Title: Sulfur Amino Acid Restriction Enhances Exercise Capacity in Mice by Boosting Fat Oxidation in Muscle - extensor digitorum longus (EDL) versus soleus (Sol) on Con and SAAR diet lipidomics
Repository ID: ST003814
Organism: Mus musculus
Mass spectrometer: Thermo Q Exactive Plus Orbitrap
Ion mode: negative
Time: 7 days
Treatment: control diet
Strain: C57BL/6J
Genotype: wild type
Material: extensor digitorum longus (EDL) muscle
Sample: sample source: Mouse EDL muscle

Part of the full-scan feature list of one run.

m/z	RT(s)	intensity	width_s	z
841.602	791	2.2e5	4	-
745.968	791	1.5e5	6	-
439.379	791	1.5e5	32	-
821.644	791	1.4e5	15	-
829.669	791	1.1e5	11	-
623.598	793	8.6e5	8	1
787.621	793	6.7e5	12	1
750.306	793	5.5e5	10	1
710.479	793	2.7e5	10	1
808.549	793	2.6e5	11	1
747.258	793	2.0e5	12	1
653.572	793	1.8e5	12	-
866.495	793	1.7e5	8	-
567.535	793	1.6e5	10	-
857.660	793	1.4e5	8	-
849.678	793	1.3e5	18	-
645.580	793	1.2e5	6	-
857.557	794	5.8e5	10	1
773.640	794	5.0e5	12	1
797.539	794	4.6e5	10	1
801.637	794	4.1e5	14	-
981.767	794	3.8e5	12	1
949.765	794	3.7e5	14	1
807.631	794	3.0e5	15	-
742.966	794	2.9e5	10	1
654.303	794	2.4e5	12	-
451.416	794	2.0e5	7	-
991.936	794	2.0e5	8	1
813.636	794	1.8e5	10	-
776.621	794	1.8e5	43	-
900.573	794	1.7e5	11	-
849.637	794	1.5e5	12	-
694.606	794	1.3e5	28	-
777.589	794	1.3e5	25	-
540.276	794	1.2e5	7	-
855.683	794	1.2e5	10	-
389.308	794	1.2e5	8	-
866.673	794	1.0e5	14	-
750.530	796	5.8e5	15	1
311.116	796	4.7e5	10	-
765.221	796	4.0e5	10	-
772.490	796	3.0e5	7	1
241.217	796	2.0e5	100	-
801.549	796	1.9e5	15	-
977.796	796	1.9e5	8	-
842.604	796	1.7e5	6	-
817.664	796	1.2e5	17	-
407.283	796	1.2e5	7	-
740.499	797	8.4e5	11	1
690.509	797	7.6e5	10	1
479.374	797	4.9e5	10	1
549.416	797	3.1e5	11	1
367.322	797	2.2e5	10	-
817.533	797	1.3e5	17	-
375.309	797	1.3e5	10	-
250.145	797	1.1e5	51	-
718.961	797	1.1e5	7	-
896.562	798	7.7e5	10	1
519.347	798	5.7e5	10	1
790.515	798	4.9e5	12	1
824.545	798	4.9e5	12	1
493.263	798	4.4e5	11	1
693.603	798	1.6e5	44	-
934.536	798	1.2e5	10	-
968.579	800	8.5e5	15	1
643.556	800	2.9e5	10	1
425.364	800	2.6e5	11	-
670.573	800	2.4e5	10	-
740.525	800	1.7e5	25	-
659.512	800	1.4e5	7	-
512.375	800	1.0e5	8	-
839.331	800	1.0e5	11	-
667.600	801	6.1e5	11	1
842.496	801	5.8e5	10	1
920.560	801	3.8e5	21	-
611.411	801	2.8e5	12	1
547.509	801	2.6e5	22	1
761.166	801	1.7e5	8	-
579.336	801	1.3e5	8	-
531.405	801	1.1e5	12	-
369.365	801	1.0e5	10	-
932.561	803	2.1e5	8	1
609.438	803	1.5e5	11	-
791.637	803	1.2e5	8	-
619.567	804	7.5e5	14	1
813.597	804	6.5e5	46	-
762.634	804	4.8e5	19	-
924.551	804	2.0e5	8	1
585.503	804	1.3e5	10	-
467.303	804	1.3e5	35	-
299.259	804	1.2e5	25	-
298.943	804	1.0e5	15	-
749.533	805	5.9e5	10	-
223.028	805	3.8e5	10	-
521.494	805	2.8e5	12	1
866.533	805	2.6e5	8	-
535.437	805	2.4e5	10	1
891.549	805	2.3e5	8	1
788.660	805	1.9e5	33	-
793.627	805	1.7e5	58	-
